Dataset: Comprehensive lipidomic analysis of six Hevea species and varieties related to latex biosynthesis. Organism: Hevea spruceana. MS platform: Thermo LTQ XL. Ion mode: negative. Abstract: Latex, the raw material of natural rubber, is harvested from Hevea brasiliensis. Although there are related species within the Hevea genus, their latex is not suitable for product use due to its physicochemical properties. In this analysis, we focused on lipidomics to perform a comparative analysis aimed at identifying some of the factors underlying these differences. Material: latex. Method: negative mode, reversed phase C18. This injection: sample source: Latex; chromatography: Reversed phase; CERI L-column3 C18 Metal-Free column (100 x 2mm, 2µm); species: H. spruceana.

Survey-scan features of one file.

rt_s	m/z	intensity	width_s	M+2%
1629	486.3	3.5e3	77	-
1633	713.2	2.5e4	40	-
1633	1318.0	6.4e3	16	-
1647	1514.1	5.1e3	12	-
1658	233.2	8.0e3	183	-
1658	1320.0	7.8e3	25	-
1658	486.3	3.4e3	186	-
1662	791.2	5.1e3	136	-
1666	1516.1	6.6e3	25	-
1666	1078.3	4.3e3	110	-
1670	485.3	1.0e4	58	-
1670	807.2	3.0e3	90	-
1674	249.1	1.7e4	79	-
1674	1129.3	7.3e3	270	-
1674	1322.0	5.7e3	25	-
1674	715.2	5.1e3	205	-
1674	581.0	2.5e3	62	-
1674	1262.7	2.0e3	73	-
1683	882.2	1.0e4	250	-
1683	1518.1	8.8e3	17	-
1691	927.2	2.0e3	39	-
1695	714.2	1.4e4	129	-
1695	1521.1	4.1e3	17	-
1699	1129.3	6.7e3	24	-
1699	852.2	3.0e3	39	-
1707	226.9	2.7e3	16	-
1711	1003.3	2.5e3	71	-
1718	1129.3	7.2e3	54	-
1722	711.2	2.8e3	54	-
1722	503.1	2.6e3	103	-
1728	805.2	1.7e4	197	-
1728	1002.3	7.9e3	261	-
1732	425.1	4.9e3	149	-
1741	685.2	5.2e3	164	-
1753	233.1	6.0e3	59	-
1753	1003.3	3.7e3	58	-
1753	311.2	1.8e3	25	-
1757	791.2	5.3e3	99	-
1757	503.1	2.6e3	25	-
1761	806.2	1.0e4	148	-
